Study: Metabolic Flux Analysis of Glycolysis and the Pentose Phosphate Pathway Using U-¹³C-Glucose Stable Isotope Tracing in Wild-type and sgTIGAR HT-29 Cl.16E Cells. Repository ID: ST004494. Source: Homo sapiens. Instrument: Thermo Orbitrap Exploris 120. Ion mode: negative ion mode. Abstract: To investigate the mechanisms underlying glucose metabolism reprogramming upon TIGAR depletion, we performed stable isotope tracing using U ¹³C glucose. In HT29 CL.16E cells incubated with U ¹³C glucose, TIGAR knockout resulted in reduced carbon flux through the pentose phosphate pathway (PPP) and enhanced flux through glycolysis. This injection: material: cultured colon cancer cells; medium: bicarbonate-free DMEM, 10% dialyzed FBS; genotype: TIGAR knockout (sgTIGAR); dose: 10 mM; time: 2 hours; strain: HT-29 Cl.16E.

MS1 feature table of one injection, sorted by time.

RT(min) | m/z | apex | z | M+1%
5.40 | 73.0295 | 1.8e5 | - | -
5.40 | 72.9931 | 1.8e5 | - | -
5.41 | 133.0143 | 1.5e6 | - | -
5.41 | 311.0384 | 8.7e5 | - | -
5.41 | 195.0331 | 8.4e5 | - | -
5.41 | 125.9653 | 7.6e5 | - | -
5.41 | 143.9758 | 7.5e5 | - | -
5.41 | 231.9555 | 3.5e5 | - | -
5.41 | 99.9258 | 3.1e5 | - | -
5.41 | 126.9687 | 2.3e5 | - | -
5.41 | 644.0629 | 1.8e5 | - | -
5.41 | 307.1147 | 1.2e6 | - | -
5.41 | 486.0329 | 5.4e5 | - | -
5.41 | 154.0122 | 4.8e5 | - | -
5.41 | 508.0150 | 2.8e5 | - | -
5.41 | 144.9792 | 2.1e5 | - | -
5.41 | 272.0541 | 1.8e5 | - | -
5.42 | 357.1038 | 4.1e5 | - | -
5.42 | 510.0215 | 2.5e5 | - | -
5.42 | 231.0623 | 1.9e5 | - | -
5.43 | 217.0078 | 1.2e6 | 1 | 9
5.43 | 644.2446 | 4.7e5 | 1 | 15
5.43 | 280.1038 | 4.1e5 | - | -
5.43 | 647.2546 | 3.6e5 | 1 | 11
5.43 | 238.0220 | 1.8e5 | - | -
5.43 | 236.0152 | 6.2e5 | - | -
5.43 | 323.0287 | 5.3e5 | 1 | 10
5.43 | 632.2043 | 4.9e5 | 1 | 30
5.43 | 78.9590 | 3.0e5 | - | -
5.43 | 231.0235 | 2.1e5 | - | -
5.44 | 318.0184 | 2.5e5 | - | -
5.45 | 225.0993 | 1.7e6 | 1 | 10
5.45 | 195.9058 | 2.1e5 | - | -
5.45 | 154.0622 | 4.3e5 | - | -
5.45 | 310.0770 | 3.1e5 | - | -
5.45 | 130.0874 | 3.0e5 | - | -
5.46 | 239.0398 | 1.8e5 | - | -
5.46 | 243.0623 | 2.5e5 | 1 | 10
5.47 | 143.9915 | 3.9e5 | - | -
5.47 | 78.9590 | 2.9e5 | - | -
5.47 | 146.9660 | 1.9e6 | - | -
5.47 | 193.0354 | 2.6e5 | 1 | 8
5.48 | 201.0255 | 1.5e6 | - | -
5.50 | 334.1257 | 7.2e5 | 1 | 14
5.50 | 112.0517 | 4.5e5 | - | -
5.51 | 116.9725 | 2.5e5 | - | -
5.51 | 194.9059 | 1.3e6 | - | -
5.51 | 112.0517 | 4.1e5 | - | -
5.51 | 188.0564 | 2.2e5 | - | -
5.52 | 305.0231 | 3.8e5 | 1 | 10
5.52 | 223.0200 | 2.6e5 | - | -
5.53 | 119.9470 | 1.8e5 | - | -
5.53 | 117.0193 | 1.1e6 | - | -
5.53 | 387.0262 | 2.8e5 | - | -
5.54 | 143.9915 | 5.4e5 | - | -
5.54 | 73.0295 | 1.4e6 | - | -
5.54 | 116.9286 | 8.1e5 | - | -
5.54 | 75.0361 | 2.3e5 | - | -
5.54 | 96.9696 | 2.1e5 | - | -
5.55 | 174.0408 | 1.1e6 | 1 | 7
5.56 | 120.0294 | 5.6e5 | - | -
5.56 | 201.0255 | 1.6e6 | - | -
5.56 | 74.0329 | 6.6e5 | - | -
5.56 | 121.0328 | 2.3e5 | - | -
5.56 | 221.0044 | 1.9e5 | - | -
5.57 | 75.0362 | 7.5e5 | - | -
5.57 | 99.0088 | 7.2e5 | 1 | 8
5.57 | 171.0064 | 3.4e5 | - | -
5.57 | 174.0164 | 2.5e5 | - | -
5.57 | 76.0396 | 2.0e5 | - | -
5.57 | 96.9696 | 3.2e5 | - | -
5.58 | 343.0911 | 5.8e5 | - | -
5.58 | 78.9590 | 5.3e5 | - | -
5.58 | 258.0385 | 8.6e5 | - | -
5.58 | 134.8947 | 7.8e5 | - | -
5.58 | 132.0303 | 5.1e5 | - | -
5.58 | 136.8917 | 2.8e5 | - | -
5.58 | 352.0565 | 2.6e5 | - | -
5.58 | 243.0275 | 2.6e5 | - | -
5.58 | 273.9418 | 2.1e5 | - | -
5.59 | 650.0376 | 1.0e6 | - | -
5.59 | 229.0119 | 5.1e5 | - | -
5.59 | 658.0647 | 3.7e5 | - | -
5.59 | 656.0582 | 2.5e5 | - | -
5.59 | 158.9391 | 1.9e5 | - | -
5.59 | 161.0456 | 1.9e5 | - | -
5.59 | 738.0613 | 1.8e5 | - | -
5.59 | 101.0244 | 1.0e6 | - | -
5.59 | 111.0200 | 7.3e5 | - | -
5.59 | 112.0517 | 6.8e5 | - | -
5.59 | 563.0687 | 4.2e5 | - | -
5.59 | 642.0571 | 3.0e5 | - | -
5.59 | 748.0152 | 2.9e5 | 1 | 25
5.59 | 643.0604 | 2.7e5 | 2 | 40
5.59 | 957.5922 | 2.6e5 | 2 | 70
5.59 | 502.0737 | 2.6e5 | - | -
5.59 | 946.5995 | 2.6e5 | - | -
5.59 | 654.0511 | 2.3e5 | 2 | 40
5.59 | 631.5679 | 2.0e5 | - | -
5.59 | 328.9373 | 2.0e5 | - | -
5.60 | 634.0762 | 1.8e6 | 1 | 35
5.60 | 302.5335 | 1.6e6 | 1 | 6
5.60 | 96.9696 | 1.1e6 | - | -
5.60 | 632.0696 | 1.0e6 | - | -
5.60 | 705.9997 | 9.3e5 | 1 | 27
5.60 | 306.5469 | 9.0e5 | - | -
5.60 | 494.0469 | 7.2e5 | 1 | 14
5.60 | 631.0660 | 6.4e5 | - | -
5.60 | 684.0516 | 6.1e5 | 1 | 24
5.60 | 644.0302 | 6.1e5 | 1 | 18
5.60 | 641.1011 | 5.3e5 | 1 | 13
5.60 | 305.5436 | 4.0e5 | 2 | 42
5.60 | 712.0199 | 3.7e5 | - | -
5.60 | 639.0474 | 3.6e5 | 2 | 55
5.60 | 714.0259 | 3.6e5 | - | -
5.60 | 692.0788 | 3.3e5 | - | -
5.60 | 628.5576 | 3.0e5 | - | -
5.60 | 151.5198 | 3.0e5 | - | -
5.60 | 632.5714 | 2.9e5 | 1 | 53
5.60 | 303.0352 | 2.9e5 | 2 | 32
5.60 | 688.9969 | 2.7e5 | - | -
5.60 | 726.0339 | 2.5e5 | - | -
5.60 | 168.9812 | 2.5e5 | - | -
5.60 | 718.0874 | 2.4e5 | - | -
5.60 | 964.5724 | 2.2e5 | 1 | 41
5.60 | 956.5882 | 2.0e5 | 2 | 64
5.60 | 690.0717 | 2.0e5 | - | -
5.60 | 93.0094 | 1.9e5 | - | -
5.60 | 655.0547 | 1.8e5 | - | -
5.60 | 646.0707 | 1.8e5 | - | -
5.60 | 630.5644 | 1.8e5 | - | -
5.60 | 571.0956 | 1.8e5 | - | -
5.60 | 203.0866 | 1.8e6 | - | -
5.60 | 145.0143 | 1.0e6 | 1 | 9
5.60 | 633.0726 | 6.8e5 | - | -
5.60 | 130.0874 | 4.7e5 | - | -
5.60 | 196.8949 | 4.7e5 | - | -
5.60 | 120.0316 | 3.5e5 | - | -
5.60 | 639.0926 | 3.3e5 | 1 | 42
5.60 | 323.0286 | 3.3e5 | - | -
5.60 | 114.0561 | 2.6e5 | - | -
5.60 | 282.0385 | 2.4e5 | - | -
5.60 | 652.0569 | 2.4e5 | - | -
5.60 | 650.5393 | 2.0e5 | 2 | 110
5.60 | 953.5782 | 1.9e5 | 2 | 89
5.60 | 271.9261 | 8.6e5 | - | -
5.60 | 201.0710 | 7.6e5 | 1 | 15
5.60 | 78.9590 | 6.3e5 | - | -
5.60 | 112.0122 | 2.8e5 | - | -
5.60 | 74.0248 | 2.7e5 | - | -
5.60 | 814.0446 | 2.6e5 | - | -
5.60 | 113.0155 | 2.4e5 | - | -
5.60 | 172.0008 | 2.3e5 | - | -
5.60 | 716.0802 | 2.2e5 | - | -
5.60 | 92.0345 | 2.0e5 | - | -
5.60 | 960.0999 | 1.8e5 | 2 | 148
5.61 | 111.0088 | 1.0e6 | - | -
5.61 | 231.0623 | 9.3e5 | - | -
5.61 | 102.0278 | 6.8e5 | - | -
5.61 | 710.0609 | 6.3e5 | - | -
5.61 | 732.0405 | 5.9e5 | 1 | 22
5.61 | 196.0365 | 5.0e5 | - | -
5.61 | 147.0210 | 4.2e5 | - | -
5.61 | 197.0399 | 2.8e5 | - | -
5.61 | 740.0682 | 2.7e5 | - | -
5.61 | 103.0311 | 2.4e5 | - | -
5.61 | 173.0092 | 2.1e5 | - | -
5.61 | 135.0210 | 2.0e5 | - | -
5.61 | 87.0088 | 2.0e5 | - | -
5.61 | 713.0346 | 1.8e5 | - | -
5.61 | 201.0255 | 1.7e6 | 1 | 15
5.62 | 116.9286 | 7.2e5 | - | -
5.62 | 272.8832 | 1.8e5 | - | -
5.62 | 194.9059 | 1.3e6 | - | -
5.62 | 306.0693 | 1.9e5 | 1 | 17
5.63 | 300.0490 | 9.1e5 | 1 | 9
5.63 | 112.0517 | 4.3e5 | - | -
5.63 | 308.0760 | 2.7e5 | - | -
5.64 | 130.0874 | 2.8e5 | - | -
5.64 | 116.9725 | 2.3e5 | - | -
5.64 | 88.0404 | 2.0e5 | - | -
5.64 | 313.0444 | 1.3e6 | 1 | 13
5.64 | 305.0232 | 2.8e5 | - | -
5.64 | 335.0263 | 2.1e5 | 1 | 14
5.64 | 387.0262 | 1.9e5 | 1 | 17
5.65 | 146.9660 | 1.7e6 | - | -
5.65 | 340.0429 | 3.8e5 | 1 | 18
5.65 | 201.0255 | 1.5e6 | - | -
5.65 | 143.9915 | 4.4e5 | - | -
5.65 | 149.0365 | 1.8e5 | - | -
5.66 | 223.0200 | 1.9e5 | - | -
5.66 | 174.0408 | 1.9e5 | 1 | 12
5.67 | 366.9908 | 2.3e5 | - | -
5.67 | 250.0462 | 2.2e5 | - | -
5.67 | 354.0312 | 2.1e5 | - | -
5.67 | 168.0431 | 9.0e5 | 1 | 5
5.68 | 201.0255 | 1.6e6 | - | -
5.68 | 130.0874 | 3.3e5 | - | -
5.68 | 364.9607 | 2.1e5 | - | -
5.68 | 133.0143 | 1.2e6 | 1 | 7
5.68 | 115.0037 | 4.8e5 | 1 | 7
5.68 | 282.9578 | 3.2e5 | - | -
5.68 | 160.0252 | 2.9e5 | - | -
5.68 | 85.0295 | 2.5e5 | - | -
5.68 | 415.0623 | 2.5e5 | - | -
5.68 | 243.0987 | 1.9e5 | - | -
5.69 | 111.0087 | 1.0e6 | - | -
5.69 | 336.0694 | 7.1e5 | - | -
5.69 | 576.8053 | 4.6e5 | - | -
5.69 | 572.9770 | 3.1e5 | - | -
5.69 | 113.0155 | 2.6e5 | - | -
5.69 | 174.9884 | 2.1e5 | - | -
5.69 | 238.9104 | 2.0e5 | - | -
5.69 | 426.0127 | 1.1e6 | 1 | 12
5.69 | 453.0182 | 7.3e5 | - | -
5.69 | 168.9812 | 4.0e5 | - | -
5.69 | 550.9951 | 2.9e5 | - | -
5.70 | 202.9690 | 9.6e5 | - | -
5.70 | 393.1085 | 4.5e5 | - | -
5.70 | 431.0291 | 3.5e5 | - | -
5.70 | 338.9887 | 5.4e5 | - | -
5.70 | 416.8426 | 5.3e5 | - | -
5.70 | 275.0449 | 4.6e5 | - | -
5.70 | 316.8690 | 1.9e6 | - | -
5.70 | 160.9296 | 4.3e5 | - | -
5.70 | 397.8897 | 4.2e5 | - | -
5.70 | 318.9198 | 3.9e5 | - | -
5.70 | 258.9265 | 3.5e5 | - | -
5.70 | 518.8447 | 2.8e5 | - | -
5.70 | 420.8678 | 2.6e5 | - | -
5.70 | 356.8614 | 2.0e5 | - | -
5.70 | 607.1428 | 1.8e5 | - | -
5.71 | 398.8861 | 1.8e6 | - | -
5.71 | 488.8772 | 1.2e6 | - | -
5.71 | 202.9323 | 7.0e5 | - | -
5.71 | 510.8590 | 6.0e5 | - | -
5.71 | 416.8500 | 5.6e5 | - | -
5.71 | 260.9390 | 5.4e5 | - | -
5.71 | 232.9024 | 5.1e5 | - | -
5.71 | 804.2178 | 4.3e5 | - | -
5.71 | 556.7865 | 4.0e5 | - | -
5.71 | 684.8305 | 3.6e5 | - | -
5.71 | 521.9834 | 3.5e5 | - | -
5.71 | 267.9620 | 3.5e5 | - | -
5.71 | 532.8286 | 3.4e5 | - | -
5.71 | 247.0320 | 3.2e5 | - | -
5.71 | 428.8562 | 2.7e5 | - | -
5.71 | 513.8223 | 1.9e5 | - | -
5.71 | 92.0345 | 1.8e5 | - | -
5.71 | 436.8278 | 1.7e6 | - | -
5.71 | 412.8696 | 1.3e6 | 1 | 15
5.71 | 296.8948 | 9.9e5 | - | -
5.71 | 330.8793 | 6.3e5 | - | -
5.71 | 706.8124 | 3.7e5 | - | -
5.71 | 610.7994 | 3.7e5 | - | -
5.71 | 88.0404 | 2.7e5 | - | -
5.71 | 652.7557 | 2.7e5 | - | -
5.71 | 93.0207 | 2.2e5 | - | -
5.71 | 458.8098 | 2.1e5 | - | -
5.71 | 188.9533 | 1.8e5 | - | -
5.72 | 390.9003 | 1.8e6 | - | -
5.72 | 201.0710 | 1.0e6 | 1 | 23
5.72 | 80.9633 | 8.0e5 | - | -
5.72 | 534.8048 | 6.1e5 | - | -
5.72 | 298.8583 | 4.5e5 | - | -
5.72 | 804.7895 | 3.7e5 | - | -
5.72 | 826.7714 | 3.0e5 | - | -
5.72 | 169.9851 | 2.0e5 | - | -
5.72 | 464.9677 | 2.0e5 | - | -
5.72 | 291.0834 | 1.8e5 | - | -
5.72 | 174.9469 | 9.1e5 | - | -
5.72 | 608.8359 | 4.5e5 | - | -
5.72 | 618.7852 | 2.3e5 | - | -
5.72 | 641.0907 | 2.3e5 | 1 | 52
5.72 | 296.8821 | 1.9e5 | - | -
5.72 | 578.7685 | 1.8e5 | - | -
5.73 | 412.8822 | 1.8e6 | - | -
5.73 | 318.8768 | 6.9e5 | - | -
5.73 | 586.8541 | 6.1e5 | - | -
5.73 | 178.9726 | 4.3e5 | - | -
5.73 | 654.7636 | 3.4e5 | - | -
5.73 | 676.7454 | 2.7e5 | - | -
5.73 | 259.0225 | 2.6e5 | - | -
5.73 | 300.9092 | 2.4e5 | - | -
5.73 | 316.9096 | 2.4e5 | - | -
5.73 | 924.7479 | 1.8e5 | - | -
5.73 | 434.8641 | 1.9e6 | - | -
5.73 | 254.9132 | 9.8e5 | - | -
5.73 | 415.8450 | 9.2e5 | - | -
5.73 | 554.7787 | 2.4e5 | - | -
5.73 | 418.8827 | 1.9e5 | - | -
5.74 | 728.7955 | 4.9e5 | - | -
5.74 | 74.0248 | 2.8e5 | - | -
5.74 | 632.7818 | 2.0e5 | - | -
5.74 | 680.7884 | 1.9e5 | - | -
5.74 | 434.8517 | 3.8e5 | - | -
5.74 | 548.8150 | 2.3e5 | - | -
5.74 | 237.9023 | 2.1e5 | - | -
5.74 | 679.8055 | 1.8e5 | - | -
5.74 | 630.8183 | 7.4e5 | - | -
5.74 | 848.7535 | 3.3e5 | - | -
5.74 | 352.8612 | 2.3e5 | - | -
5.75 | 532.8410 | 1.3e6 | - | -
5.75 | 193.0264 | 8.1e5 | - | -
5.75 | 234.0287 | 6.1e5 | - | -
5.75 | 128.0353 | 3.3e5 | - | -
5.75 | 638.8040 | 2.1e5 | - | -
5.75 | 535.0370 | 5.6e5 | - | -
5.75 | 130.0874 | 4.0e5 | - | -
5.75 | 450.8381 | 3.8e5 | - | -
5.75 | 179.0561 | 3.0e5 | - | -
5.75 | 752.7401 | 2.0e5 | - | -
5.76 | 336.8874 | 1.6e6 | - | -
5.76 | 152.9863 | 8.3e5 | - | -
5.76 | 690.7964 | 1.9e5 | - | -
5.76 | 191.0198 | 1.9e6 | - | -
5.76 | 540.0537 | 2.8e5 | - | -
5.76 | 216.9846 | 1.8e5 | - | -
5.77 | 739.7852 | 1.9e5 | - | -
5.77 | 88.9880 | 1.8e5 | - | -
5.77 | 80.9652 | 1.8e5 | - | -
5.77 | 293.0983 | 1.2e6 | - | -
5.77 | 290.0882 | 9.7e5 | 1 | 14
5.77 | 624.1768 | 7.9e5 | - | -
5.77 | 322.0444 | 5.9e5 | - | -
5.77 | 397.0951 | 4.4e5 | 1 | 14
5.77 | 750.7776 | 4.2e5 | - | -
5.77 | 179.8844 | 3.0e5 | - | -
5.77 | 870.7361 | 2.9e5 | - | -
5.77 | 299.1183 | 2.3e5 | - | -
5.77 | 621.1666 | 2.3e5 | - | -
5.77 | 733.0986 | 2.1e5 | - | -
5.78 | 652.8003 | 6.9e5 | - | -
5.78 | 622.1701 | 6.6e5 | 1 | 21
5.78 | 399.1019 | 4.8e5 | - | -
5.78 | 736.1092 | 2.3e5 | - | -
5.78 | 301.1251 | 1.8e5 | - | -
5.78 | 641.8082 | 1.8e5 | - | -
5.78 | 197.8950 | 1.8e6 | - | -
5.78 | 193.0264 | 8.3e5 | - | -
5.78 | 554.8105 | 1.8e5 | - | -
5.79 | 194.9004 | 8.1e5 | - | -
5.79 | 198.8932 | 4.7e5 | - | -
5.79 | 166.9751 | 3.5e5 | - | -
5.79 | 296.9825 | 3.0e5 | - | -
5.79 | 229.0119 | 3.0e5 | - | -
5.79 | 296.8201 | 1.9e5 | - | -
5.79 | 141.0170 | 1.5e6 | - | -
5.79 | 117.0104 | 1.4e6 | - | -
5.79 | 554.8230 | 8.6e5 | - | -
5.79 | 265.1479 | 3.6e5 | - | -
5.79 | 772.7593 | 2.6e5 | - | -
5.79 | 174.9884 | 2.1e5 | - | -
5.79 | 116.9285 | 2.1e5 | - | -
5.79 | 570.7971 | 2.0e5 | - | -
5.79 | 71.0139 | 1.3e6 | - | -
5.79 | 456.8462 | 8.5e5 | - | -
5.80 | 576.8051 | 4.0e5 | - | -
5.80 | 674.7825 | 3.7e5 | - | -
5.80 | 238.9770 | 3.5e5 | - | -
5.80 | 238.9104 | 1.8e5 | - | -
5.80 | 402.9949 | 1.3e6 | 1 | 12
5.80 | 137.0277 | 7.3e5 | - | -
5.80 | 247.0320 | 2.8e5 | - | -
5.80 | 274.0253 | 2.3e5 | - | -
5.80 | 789.0051 | 2.1e5 | - | -
5.81 | 691.0268 | 1.4e6 | 1 | 14
5.81 | 275.0216 | 8.4e5 | 1 | 19
5.81 | 713.0089 | 4.8e5 | - | -
5.81 | 408.0117 | 4.5e5 | - | -
5.81 | 277.0284 | 4.2e5 | - | -
5.81 | 696.0437 | 4.1e5 | 1 | 18
5.81 | 331.9478 | 3.7e5 | - | -
5.81 | 810.9861 | 2.7e5 | - | -
5.81 | 278.0317 | 2.3e5 | - | -
5.81 | 333.9545 | 2.2e5 | - | -
5.81 | 118.0138 | 1.1e6 | - | -
5.81 | 593.0497 | 9.5e5 | 1 | 11
5.81 | 168.9812 | 8.5e5 | - | -
5.81 | 545.9809 | 5.6e5 | - | -
5.81 | 598.0665 | 3.5e5 | - | -
5.81 | 119.0171 | 2.7e5 | - | -
5.81 | 569.0504 | 2.6e5 | - | -
5.81 | 323.0286 | 2.6e5 | - | -
5.82 | 565.0477 | 1.6e6 | 1 | 19
5.82 | 575.0812 | 1.4e6 | - | -
5.82 | 241.0119 | 8.8e5 | - | -
5.82 | 568.0577 | 4.3e5 | 1 | 53
5.82 | 427.9642 | 3.7e5 | - | -
5.82 | 547.9234 | 3.0e5 | - | -
5.82 | 550.9979 | 2.4e5 | - | -
5.82 | 448.0041 | 5.8e5 | - | -
5.82 | 804.0857 | 3.8e5 | - | -
5.82 | 639.0003 | 2.8e5 | - | -
5.82 | 203.0230 | 2.3e5 | - | -
5.82 | 660.9822 | 2.2e5 | - | -
5.82 | 664.0569 | 2.0e5 | - | -
5.83 | 508.0125 | 5.9e5 | 1 | 32
5.83 | 659.0400 | 4.9e5 | 1 | 21
5.83 | 195.0330 | 4.2e5 | - | -
